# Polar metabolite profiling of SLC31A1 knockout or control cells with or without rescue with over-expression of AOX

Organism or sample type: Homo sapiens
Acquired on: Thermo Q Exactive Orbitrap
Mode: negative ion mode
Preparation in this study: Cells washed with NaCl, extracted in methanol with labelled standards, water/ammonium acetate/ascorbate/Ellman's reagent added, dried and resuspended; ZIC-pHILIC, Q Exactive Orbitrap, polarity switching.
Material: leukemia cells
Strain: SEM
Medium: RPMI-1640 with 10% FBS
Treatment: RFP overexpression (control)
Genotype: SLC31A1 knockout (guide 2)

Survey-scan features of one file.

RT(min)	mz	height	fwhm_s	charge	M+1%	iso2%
12.10	301.021	1.3e5	20	-	-	-
12.10	369.000	1.2e5	15	-	-	-
12.10	129.056	1.1e5	350	-	-	-
12.10	449.094	1.1e5	14	-	-	-
12.10	129.092	1.1e5	318	-	-	-
12.10	408.046	9.8e4	13	-	-	-
12.10	493.064	9.8e4	10	-	-	-
12.10	535.095	8.8e4	23	-	-	-
12.10	450.061	7.8e4	4	-	-	-
12.10	241.036	7.7e4	48	-	-	-
12.10	360.030	7.5e4	17	-	-	-
12.10	389.036	6.9e4	6	-	-	-
12.13	143.072	8.7e4	347	-	-	-
12.13	129.039	7.7e4	34	-	-	-
12.13	114.056	7.1e4	14	-	-	-
12.15	461.058	8.1e5	17	1	23	-
12.15	112.988	4.4e5	130	-	-	-
12.15	335.062	4.2e5	77	1	14	-
12.15	383.053	3.2e5	14	-	-	-
12.15	449.058	2.4e5	43	-	-	-
12.15	263.041	2.1e5	26	1	13	-
12.15	237.025	2.1e5	14	-	-	-
12.15	71.014	1.8e5	11	-	-	-
12.15	287.041	1.8e5	23	-	-	-
12.15	189.021	1.6e5	21	-	-	-
12.15	485.023	1.2e5	11	1	20	-
12.15	219.051	1.0e5	26	-	-	-
12.15	293.176	9.7e4	22	-	-	-
12.15	289.057	8.6e4	22	-	-	-
12.15	339.047	8.4e4	9	-	-	-
12.15	397.064	8.0e4	5	-	-	-
12.15	481.085	7.0e4	33	-	-	-
12.18	85.030	3.8e5	34	-	-	-
12.18	101.061	8.8e4	345	-	-	-
12.18	439.074	8.2e4	23	1	40	48
12.20	304.079	6.1e5	11	1	11	-
12.20	559.098	1.6e5	15	1	24	-
12.20	379.053	9.2e4	20	-	-	-
12.20	339.058	8.5e5	16	1	12	-
12.20	362.042	6.0e5	21	-	-	-
